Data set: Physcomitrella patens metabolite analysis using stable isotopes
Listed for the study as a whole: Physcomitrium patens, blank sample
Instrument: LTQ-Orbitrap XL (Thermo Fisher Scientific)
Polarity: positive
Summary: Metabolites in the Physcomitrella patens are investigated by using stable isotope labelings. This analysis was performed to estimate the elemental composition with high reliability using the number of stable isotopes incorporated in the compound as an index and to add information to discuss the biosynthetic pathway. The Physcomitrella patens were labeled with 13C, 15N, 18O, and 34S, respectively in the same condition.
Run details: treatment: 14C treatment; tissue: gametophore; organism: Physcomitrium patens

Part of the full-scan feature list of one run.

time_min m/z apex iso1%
12.82 356.192 3.6e4 -
12.82 376.273 3.4e4 -
12.82 311.134 3.0e4 -
12.86 374.267 1.0e5 -
12.86 382.135 9.8e4 -
12.86 383.138 8.9e4 39
12.86 188.139 4.8e4 -
12.90 149.045 9.8e4 -
12.90 370.153 3.7e4 -
12.94 294.118 8.1e4 -
12.94 295.122 3.6e4 -
12.94 230.985 3.4e4 -
12.94 328.124 3.2e4 -
12.94 339.176 3.0e4 -
13.02 141.959 1.6e5 -
13.02 261.145 6.0e4 -
13.02 312.284 5.3e4 -
13.02 188.092 4.6e4 -
13.02 395.203 3.8e4 -
13.02 262.148 3.4e4 -
13.06 134.109 2.2e5 -
13.06 311.281 8.7e4 -
13.06 135.112 6.5e4 -
13.06 510.193 5.7e4 -
13.06 275.180 5.2e4 -
13.06 511.197 3.8e4 -
13.06 313.287 3.4e4 -
13.10 274.176 8.0e4 -
13.10 237.087 7.1e4 -
13.10 297.265 6.0e4 -
13.10 298.268 3.1e4 -
13.13 138.091 6.1e4 -
13.13 429.126 3.8e4 -
13.13 428.122 3.3e4 -
13.13 458.133 3.1e4 -
13.13 344.098 3.0e4 -
13.13 121.065 3.0e4 -
13.13 481.186 3.0e4 -
13.17 403.164 9.1e4 -
13.17 402.161 8.3e4 -
13.17 328.160 7.1e4 -
13.17 404.168 5.2e4 44
13.17 356.192 4.0e4 -
13.17 329.164 3.9e4 -
13.17 149.081 3.5e4 -
13.17 480.183 3.5e4 -
13.17 311.134 3.4e4 -
13.17 431.195 3.3e4 -
13.17 430.192 2.9e4 -
13.21 187.637 9.3e4 -
13.21 188.640 3.1e4 42
13.25 373.263 2.3e5 -
13.25 385.152 1.8e5 -
13.25 374.267 1.6e5 -
13.25 367.117 1.5e5 -
13.25 187.135 1.4e5 -
13.25 368.120 1.1e5 36
13.25 375.270 9.8e4 -
13.25 386.155 8.3e4 -
13.25 188.139 5.9e4 22
13.25 376.273 4.8e4 -
13.25 387.159 3.9e4 -
13.25 188.640 3.2e4 41
13.25 368.137 3.1e4 -
13.33 312.284 6.4e4 -
13.33 298.113 4.8e4 -
13.33 354.141 4.0e4 -
13.33 353.138 3.1e4 -
13.33 299.117 2.9e4 -
13.38 311.281 1.0e5 -
13.38 313.287 3.5e4 -
13.38 156.144 3.2e4 -
13.42 312.165 1.1e5 -
13.42 297.265 6.5e4 -
13.42 267.108 6.2e4 -
13.42 313.169 6.1e4 33
13.42 286.141 4.6e4 30
13.42 298.268 3.7e4 -
13.42 149.136 3.5e4 -
13.46 343.307 2.1e5 -
13.46 344.310 2.1e5 -
13.46 172.157 1.6e5 -
13.46 345.314 1.5e5 -
13.46 285.137 1.3e5 -
13.46 346.317 8.1e4 -
13.46 173.662 7.5e4 -
13.46 347.320 4.1e4 -
13.46 268.111 3.3e4 -
13.50 276.970 5.8e4 -
13.54 141.959 1.5e5 -
13.54 302.069 1.1e5 -
13.54 494.198 7.5e4 -
13.54 199.975 6.8e4 -
13.54 237.087 6.0e4 27
13.54 495.202 4.3e4 -
13.54 303.073 4.0e4 -
13.54 172.956 3.9e4 -
13.54 392.288 3.5e4 -
13.54 496.205 2.9e4 42
13.58 371.316 3.1e4 -
13.62 188.092 1.3e5 -
13.62 196.154 8.1e4 8
13.62 189.095 7.8e4 -
13.62 306.101 7.0e4 -
13.62 233.150 6.0e4 -
13.62 307.104 3.7e4 -
13.62 151.096 3.6e4 -
13.62 234.153 3.0e4 -
13.66 290.199 1.6e5 -
13.66 222.095 1.3e5 -
13.66 203.082 1.0e5 -
13.66 291.202 6.5e4 31
13.66 174.164 3.2e4 -
13.66 204.085 3.1e4 -
13.70 352.125 7.3e4 -
13.70 351.122 6.8e4 -
13.70 223.099 5.4e4 -
13.70 328.160 5.0e4 -
13.70 353.129 4.2e4 -
13.70 268.061 4.2e4 11
13.70 329.164 3.7e4 30
13.70 420.096 3.4e4 -
13.74 349.132 2.2e5 -
13.74 141.959 1.4e5 -
13.74 350.135 1.4e5 -
13.74 171.149 1.3e5 -
13.74 351.139 7.0e4 -
13.74 297.138 6.6e4 32
13.74 376.160 6.1e4 -
13.74 279.107 5.5e4 -
13.74 377.164 4.1e4 -
13.74 280.111 4.0e4 -
13.74 296.134 4.0e4 -
13.74 352.142 3.0e4 -
13.78 430.135 1.4e5 -
13.78 431.138 1.3e5 -
13.78 432.141 8.8e4 -
13.78 461.206 5.6e4 -
13.78 460.203 5.1e4 -
13.78 433.145 4.7e4 45
13.78 323.117 3.9e4 31
13.78 462.209 3.2e4 33
13.82 315.148 1.7e5 -
13.82 316.151 8.2e4 -
13.82 433.193 3.4e4 -
13.82 297.118 3.0e4 -
13.86 317.155 3.7e4 -
13.90 303.073 9.7e4 28
13.95 485.180 1.4e5 -
13.95 486.184 1.2e5 50
14.03 189.145 2.4e5 -
14.03 250.051 9.5e4 -
14.03 190.148 7.4e4 -
14.03 204.027 5.4e4 -
14.03 190.649 3.7e4 -
14.09 190.650 7.1e4 -
14.09 191.151 3.7e4 19
14.09 381.296 3.3e4 -
14.12 494.198 2.2e5 -
14.12 495.202 1.3e5 -
14.12 496.205 8.2e4 -
14.12 497.208 4.5e4 44
14.15 119.070 1.0e5 17
14.22 282.127 2.4e5 31
14.22 119.070 2.3e5 7
14.22 649.276 1.8e5 -
14.22 650.279 1.8e5 -
14.22 579.269 1.8e5 57
14.22 578.266 1.7e5 -
14.22 648.273 1.6e5 -
14.22 651.283 1.3e5 60
14.22 188.538 1.0e5 22
14.22 656.395 9.1e4 -
14.22 657.398 7.0e4 -
14.22 655.392 6.9e4 -
14.22 189.040 6.7e4 33
14.22 101.060 5.9e4 -
14.22 335.042 5.7e4 -
14.22 658.402 5.1e4 57
14.22 376.069 4.7e4 -
14.22 328.701 4.5e4 -
14.22 334.035 4.2e4 -
14.22 375.061 4.1e4 -
14.22 381.048 4.0e4 40
14.22 328.199 3.7e4 -
14.22 329.203 3.4e4 -
14.22 562.243 3.1e4 -
14.22 336.046 2.9e4 -
14.25 190.148 1.6e5 -
14.25 379.289 1.5e5 -
14.25 380.292 7.3e4 -
14.27 164.155 4.7e4 -
14.31 163.653 8.4e4 -
14.31 180.669 5.1e4 -
14.35 154.119 2.9e4 -
14.38 321.112 1.1e5 -
14.38 322.115 8.5e4 -
14.38 323.118 4.1e4 25
14.41 263.096 1.8e5 15
14.41 323.127 7.0e4 -
